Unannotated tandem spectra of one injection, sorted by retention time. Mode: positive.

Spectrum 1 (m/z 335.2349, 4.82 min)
msms <- data.frame(mz_values = c(105.033, 149.060, 150.064, 209.111, 223.094, 229.123, 316.281, 319.189, 333.156, 333.203),
  intensity_values = c(41, 100, 72, 25, 33, 28, 54, 40, 39, 88))

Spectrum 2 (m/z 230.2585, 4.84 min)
msms <- data.frame(mz_values = c(97.062, 105.034, 105.070, 107.090, 145.936, 149.058, 189.022, 200.058, 205.053, 209.065),
  intensity_values = c(63, 63, 61, 63, 61, 100, 71, 66, 63, 79))

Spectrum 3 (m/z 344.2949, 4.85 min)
msms <- data.frame(mz_values = c(105.033, 106.041, 139.104, 141.088, 163.075, 164.081, 182.115, 279.195, 285.180, 293.208),
  intensity_values = c(39, 10, 6, 6, 100, 18, 7, 10, 6, 14))

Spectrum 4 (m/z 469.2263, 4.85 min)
msms <- data.frame(mz_values = c(105.072, 143.115, 147.117, 261.108, 329.191, 331.163, 409.186, 451.328, 461.805, 467.307),
  intensity_values = c(63, 35, 53, 51, 45, 35, 100, 43, 37, 46))

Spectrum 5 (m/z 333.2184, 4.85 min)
msms <- data.frame(mz_values = c(105.033, 135.982, 149.060, 163.110, 270.285, 295.219, 309.183, 316.229, 316.287, 331.185),
  intensity_values = c(21, 9, 100, 8, 11, 11, 10, 8, 8, 10))

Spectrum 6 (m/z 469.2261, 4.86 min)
msms <- data.frame(mz_values = c(105.068, 119.085, 147.115, 261.111, 277.216, 349.158, 409.180, 410.188, 417.261, 451.296),
  intensity_values = c(44, 37, 55, 34, 40, 36, 100, 48, 41, 33))

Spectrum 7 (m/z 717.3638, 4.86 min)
msms <- data.frame(mz_values = c(135.114, 205.099, 261.145, 286.141, 335.225, 385.810, 403.250, 466.732, 480.265, 488.299),
  intensity_values = c(70, 78, 100, 70, 73, 73, 73, 86, 76, 73))

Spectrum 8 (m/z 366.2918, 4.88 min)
msms <- data.frame(mz_values = c(110.036, 110.071, 123.118, 155.072, 155.107, 156.077, 187.089, 221.113, 245.109, 296.094),
  intensity_values = c(33, 48, 27, 56, 29, 100, 27, 29, 27, 27))

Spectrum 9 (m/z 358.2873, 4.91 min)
msms <- data.frame(mz_values = c(105.034, 137.097, 159.076, 163.075, 164.080, 209.108, 248.135, 338.773, 341.243, 356.280),
  intensity_values = c(73, 13, 11, 100, 13, 8, 8, 9, 25, 13))

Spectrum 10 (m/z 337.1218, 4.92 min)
msms <- data.frame(mz_values = c(105.034, 123.040, 161.135, 206.105, 211.099, 238.066, 281.128, 303.157, 327.142, 335.221),
  intensity_values = c(32, 21, 20, 24, 40, 20, 20, 27, 20, 100))

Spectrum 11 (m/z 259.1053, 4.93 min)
msms <- data.frame(mz_values = c(91.054, 109.070, 117.091, 123.076, 154.078, 204.180, 211.200, 215.098, 238.085, 251.164),
  intensity_values = c(51, 56, 56, 53, 51, 51, 100, 51, 60, 53))

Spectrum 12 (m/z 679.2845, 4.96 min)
msms <- data.frame(mz_values = c(227.067, 250.056, 329.700, 337.106, 338.108, 339.996, 365.136, 366.142, 601.861, 659.352),
  intensity_values = c(9, 8, 10, 49, 20, 9, 100, 23, 9, 10))

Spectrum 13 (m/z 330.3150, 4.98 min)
msms <- data.frame(mz_values = c(105.035, 125.098, 149.060, 150.060, 153.090, 264.271, 282.283, 294.278, 295.281, 297.202),
  intensity_values = c(27, 8, 100, 12, 17, 10, 9, 78, 12, 10))

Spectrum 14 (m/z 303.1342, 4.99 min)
msms <- data.frame(mz_values = c(117.041, 120.039, 121.103, 174.992, 193.051, 234.003, 284.157, 287.203, 288.200, 301.146),
  intensity_values = c(34, 32, 28, 32, 28, 36, 33, 100, 31, 29))

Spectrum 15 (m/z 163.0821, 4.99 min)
msms <- data.frame(mz_values = c(105.033, 106.038, 143.082, 145.055),
  intensity_values = c(100, 15, 9, 9))

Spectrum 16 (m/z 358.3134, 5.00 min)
msms <- data.frame(mz_values = c(105.032, 106.037, 151.114, 163.075, 164.079, 207.080, 257.190, 299.224, 307.176, 323.230),
  intensity_values = c(20, 5, 5, 100, 6, 5, 5, 7, 5, 6))

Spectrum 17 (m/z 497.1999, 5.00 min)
msms <- data.frame(mz_values = c(205.116, 261.108, 289.193, 296.153, 338.118, 342.145, 358.154, 362.884, 400.209, 495.268),
  intensity_values = c(25, 100, 23, 23, 22, 21, 22, 21, 30, 30))

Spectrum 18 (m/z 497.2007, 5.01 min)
msms <- data.frame(mz_values = c(233.079, 261.109, 290.157, 297.201, 323.187, 365.217, 369.165, 465.277, 485.763, 495.284),
  intensity_values = c(19, 100, 22, 20, 22, 21, 23, 23, 20, 25))

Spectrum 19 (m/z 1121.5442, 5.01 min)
msms <- data.frame(mz_values = c(121.059, 157.106, 166.079, 175.113, 248.135, 407.871, 566.939, 879.933, 905.396, 1117.546),
  intensity_values = c(76, 68, 76, 73, 70, 68, 70, 70, 68, 100))

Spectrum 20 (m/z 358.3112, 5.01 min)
msms <- data.frame(mz_values = c(95.090, 105.034, 163.075, 164.077, 185.110, 208.105, 215.084, 257.075, 282.156, 299.230),
  intensity_values = c(10, 49, 100, 21, 9, 8, 8, 10, 9, 15))

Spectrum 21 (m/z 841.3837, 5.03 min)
msms <- data.frame(mz_values = c(105.071, 109.066, 119.085, 133.099, 195.116, 221.134, 279.173, 339.196, 601.279, 839.326),
  intensity_values = c(72, 76, 100, 72, 65, 81, 48, 74, 55, 52))

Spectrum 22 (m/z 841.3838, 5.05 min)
msms <- data.frame(mz_values = c(117.054, 117.070, 129.069, 131.085, 211.113, 221.134, 245.136, 279.175, 481.218, 517.290),
  intensity_values = c(75, 73, 90, 86, 100, 86, 80, 90, 97, 86))

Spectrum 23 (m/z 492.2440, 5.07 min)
msms <- data.frame(mz_values = c(105.034, 117.091, 149.060, 163.075, 193.086, 211.099, 221.113, 265.106, 341.106, 342.102),
  intensity_values = c(25, 40, 100, 28, 53, 15, 11, 19, 29, 14))

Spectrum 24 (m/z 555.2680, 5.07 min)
msms <- data.frame(mz_values = c(105.070, 119.086, 131.087, 177.098, 233.155, 337.103, 535.319, 539.356, 553.238, 553.346),
  intensity_values = c(86, 93, 73, 80, 100, 82, 80, 73, 68, 68))

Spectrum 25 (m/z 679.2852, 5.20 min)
msms <- data.frame(mz_values = c(107.086, 196.091, 333.153, 335.226, 337.106, 338.113, 365.136, 366.138, 437.189, 677.385),
  intensity_values = c(9, 9, 10, 7, 47, 10, 100, 38, 8, 9))

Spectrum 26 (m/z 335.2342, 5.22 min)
msms <- data.frame(mz_values = c(105.034, 122.094, 139.114, 149.057, 150.065, 195.098, 205.107, 274.088, 310.145, 333.204),
  intensity_values = c(44, 44, 49, 58, 100, 41, 44, 42, 42, 63))

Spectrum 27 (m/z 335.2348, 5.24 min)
msms <- data.frame(mz_values = c(105.036, 106.080, 142.006, 149.059, 150.064, 181.054, 252.157, 301.170, 316.112, 333.201),
  intensity_values = c(67, 81, 61, 97, 100, 69, 64, 81, 64, 69))

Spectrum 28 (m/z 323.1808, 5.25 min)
msms <- data.frame(mz_values = c(107.047, 136.052, 137.093, 207.131, 227.162, 229.288, 259.164, 308.226, 321.110, 321.202),
  intensity_values = c(4, 4, 4, 4, 4, 4, 7, 4, 100, 47))

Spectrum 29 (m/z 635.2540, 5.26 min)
msms <- data.frame(mz_values = c(259.168, 319.192, 321.108, 321.204, 322.115, 322.206, 337.104, 337.205, 559.276, 560.295),
  intensity_values = c(36, 48, 100, 22, 32, 17, 32, 22, 58, 17))

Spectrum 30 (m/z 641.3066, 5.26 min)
msms <- data.frame(mz_values = c(117.069, 119.085, 129.072, 131.085, 133.100, 157.105, 199.150, 200.150, 581.246, 639.352),
  intensity_values = c(48, 53, 45, 47, 100, 45, 94, 65, 50, 52))

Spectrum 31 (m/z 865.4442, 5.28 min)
msms <- data.frame(mz_values = c(106.078, 111.044, 155.071, 156.072, 173.078, 175.077, 176.086, 217.106, 261.129, 785.346),
  intensity_values = c(14, 33, 100, 21, 50, 31, 14, 33, 23, 16))

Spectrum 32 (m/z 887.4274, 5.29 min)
msms <- data.frame(mz_values = c(155.072, 470.813, 601.245, 866.405, 867.426, 883.429, 884.368, 884.441, 885.445, 885.506),
  intensity_values = c(72, 52, 52, 64, 81, 91, 58, 100, 77, 53))

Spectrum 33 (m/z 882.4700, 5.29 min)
msms <- data.frame(mz_values = c(111.043, 155.070, 173.083, 217.106, 247.131, 704.436, 863.431, 865.407, 866.406, 867.417),
  intensity_values = c(41, 100, 29, 52, 15, 14, 17, 66, 39, 26))

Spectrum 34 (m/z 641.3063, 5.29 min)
msms <- data.frame(mz_values = c(105.070, 111.083, 131.086, 143.088, 149.097, 190.092, 199.146, 295.223, 335.212, 581.257),
  intensity_values = c(72, 87, 81, 81, 68, 58, 100, 62, 64, 58))

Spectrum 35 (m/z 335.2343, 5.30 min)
msms <- data.frame(mz_values = c(105.032, 107.042, 137.060, 149.058, 150.063, 151.063, 160.079, 171.121, 240.971, 333.196),
  intensity_values = c(21, 21, 25, 62, 100, 32, 20, 24, 21, 26))

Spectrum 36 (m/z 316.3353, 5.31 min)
msms <- data.frame(mz_values = c(95.088, 105.035, 106.085, 149.060, 150.062, 156.111, 215.219, 229.073, 279.230, 301.221),
  intensity_values = c(5, 20, 9, 100, 20, 6, 6, 6, 8, 19))

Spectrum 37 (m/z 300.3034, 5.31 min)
msms <- data.frame(mz_values = c(211.208, 239.110, 252.267, 257.243, 264.270, 265.268, 281.210, 282.279, 283.282, 284.286),
  intensity_values = c(4, 3, 11, 3, 9, 3, 3, 100, 30, 3))

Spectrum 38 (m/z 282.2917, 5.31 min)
msms <- data.frame(mz_values = c(121.101, 143.949, 149.134, 205.125, 229.123, 240.086, 245.190, 252.265, 264.269, 273.157),
  intensity_values = c(22, 23, 31, 21, 24, 21, 22, 100, 41, 22))

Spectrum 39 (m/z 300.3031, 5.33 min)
msms <- data.frame(mz_values = c(95.084, 109.102, 138.096, 149.063, 252.268, 264.268, 281.210, 282.279, 283.281, 284.286),
  intensity_values = c(6, 3, 3, 5, 19, 8, 3, 100, 42, 9))

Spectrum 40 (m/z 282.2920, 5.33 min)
msms <- data.frame(mz_values = c(135.082, 150.133, 151.104, 153.093, 161.135, 249.194, 252.138, 264.205, 276.143, 280.223),
  intensity_values = c(51, 53, 58, 58, 56, 74, 65, 53, 58, 100))

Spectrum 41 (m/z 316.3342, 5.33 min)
msms <- data.frame(mz_values = c(105.033, 149.060, 150.063, 153.068, 155.104, 179.143, 209.116, 218.107, 281.253, 282.216),
  intensity_values = c(34, 100, 6, 5, 5, 5, 6, 5, 6, 5))

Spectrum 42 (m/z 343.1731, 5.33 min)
msms <- data.frame(mz_values = c(105.034, 163.075, 164.079, 171.102, 175.148, 227.129, 266.086, 307.193, 308.192, 325.200),
  intensity_values = c(35, 100, 24, 17, 7, 7, 8, 8, 8, 17))

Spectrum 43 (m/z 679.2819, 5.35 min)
msms <- data.frame(mz_values = c(105.034, 149.059, 337.105, 338.107, 349.142, 365.135, 366.138, 366.193, 367.151, 661.442),
  intensity_values = c(7, 6, 64, 12, 5, 100, 30, 6, 5, 6))

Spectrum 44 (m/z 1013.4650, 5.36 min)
msms <- data.frame(mz_values = c(105.068, 219.117, 221.117, 237.125, 391.225, 593.260, 713.321, 893.363, 1009.484, 1010.464),
  intensity_values = c(79, 72, 75, 83, 60, 91, 70, 100, 81, 87))

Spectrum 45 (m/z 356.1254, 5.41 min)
msms <- data.frame(mz_values = c(105.033, 149.060, 163.076, 178.999, 197.013, 215.023, 249.044, 268.051, 339.249, 354.080),
  intensity_values = c(25, 100, 4, 4, 4, 4, 6, 3, 5, 4))

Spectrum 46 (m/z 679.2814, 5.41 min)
msms <- data.frame(mz_values = c(105.031, 178.999, 337.104, 338.108, 365.135, 365.186, 366.138, 367.148, 398.687, 508.447),
  intensity_values = c(4, 4, 44, 8, 100, 3, 34, 12, 3, 4))

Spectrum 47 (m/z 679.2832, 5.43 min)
msms <- data.frame(mz_values = c(223.131, 267.161, 337.105, 338.108, 365.135, 366.138, 367.141, 381.138, 471.711, 484.051),
  intensity_values = c(3, 5, 38, 10, 100, 17, 5, 3, 3, 3))

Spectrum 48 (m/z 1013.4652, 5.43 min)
msms <- data.frame(mz_values = c(117.070, 167.086, 187.113, 202.128, 203.089, 331.209, 391.224, 594.264, 713.322, 893.382),
  intensity_values = c(62, 60, 62, 69, 62, 78, 69, 66, 80, 100))

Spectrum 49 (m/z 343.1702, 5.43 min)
msms <- data.frame(mz_values = c(104.915, 105.032, 123.031, 149.052, 163.074, 164.079, 195.060, 231.111, 307.231, 340.259),
  intensity_values = c(5, 40, 5, 6, 100, 11, 6, 5, 7, 7))

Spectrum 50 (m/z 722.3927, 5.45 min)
msms <- data.frame(mz_values = c(117.068, 131.085, 170.107, 225.165, 285.183, 345.206, 346.207, 405.229, 645.312, 646.314),
  intensity_values = c(16, 16, 16, 31, 34, 80, 20, 25, 100, 56))

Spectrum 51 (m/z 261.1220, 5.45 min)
msms <- data.frame(mz_values = c(121.103, 157.087, 164.094, 165.163, 189.112, 193.100, 197.194, 225.189, 233.146, 259.282),
  intensity_values = c(58, 53, 60, 100, 60, 60, 53, 60, 63, 60))

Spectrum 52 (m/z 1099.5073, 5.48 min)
msms <- data.frame(mz_values = c(117.072, 145.101, 235.151, 679.300, 739.319, 859.376, 920.388, 979.430, 981.423, 1097.443),
  intensity_values = c(54, 92, 59, 92, 100, 76, 55, 70, 67, 71))

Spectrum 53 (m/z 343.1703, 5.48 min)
msms <- data.frame(mz_values = c(105.033, 106.038, 161.994, 163.076, 164.077, 177.000, 219.201, 238.997, 261.108, 341.172),
  intensity_values = c(78, 14, 8, 100, 11, 7, 7, 7, 7, 9))

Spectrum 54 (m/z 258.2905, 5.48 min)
msms <- data.frame(mz_values = c(105.033, 117.091, 139.076, 143.101, 163.074, 198.033, 237.091, 240.226, 243.167, 256.269),
  intensity_values = c(21, 31, 20, 18, 100, 19, 21, 30, 20, 20))

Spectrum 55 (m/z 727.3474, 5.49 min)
msms <- data.frame(mz_values = c(105.072, 133.101, 168.099, 169.101, 225.163, 325.181, 407.237, 418.212, 540.616, 723.387),
  intensity_values = c(65, 27, 26, 42, 100, 26, 34, 27, 30, 38))

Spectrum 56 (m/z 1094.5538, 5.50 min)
msms <- data.frame(mz_values = c(195.114, 207.114, 219.122, 299.181, 679.289, 739.340, 799.355, 800.351, 919.394, 958.433),
  intensity_values = c(93, 81, 100, 79, 68, 72, 78, 69, 87, 75))

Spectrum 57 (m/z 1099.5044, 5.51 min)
msms <- data.frame(mz_values = c(181.100, 193.093, 221.135, 477.266, 619.293, 799.350, 859.378, 919.398, 979.418, 1095.496),
  intensity_values = c(82, 65, 54, 55, 58, 74, 55, 100, 53, 55))

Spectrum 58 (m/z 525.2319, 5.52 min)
msms <- data.frame(mz_values = c(120.094, 134.092, 149.060, 157.100, 189.126, 313.255, 329.194, 383.700, 489.354, 523.309),
  intensity_values = c(58, 52, 50, 48, 70, 54, 60, 50, 100, 84))

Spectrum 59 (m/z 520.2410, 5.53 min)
msms <- data.frame(mz_values = c(105.034, 143.109, 149.059, 150.061, 163.075, 193.086, 293.101, 295.106, 337.128, 338.132),
  intensity_values = c(29, 13, 100, 15, 11, 20, 42, 10, 12, 15))

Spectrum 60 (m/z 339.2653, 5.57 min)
msms <- data.frame(mz_values = c(109.101, 141.956, 153.154, 169.122, 220.180, 282.122, 297.314, 298.707, 337.104, 337.232),
  intensity_values = c(4, 4, 4, 4, 4, 4, 4, 4, 100, 7))

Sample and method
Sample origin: Homo sapiens
MS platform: maXis
Material: skin swab
Dataset: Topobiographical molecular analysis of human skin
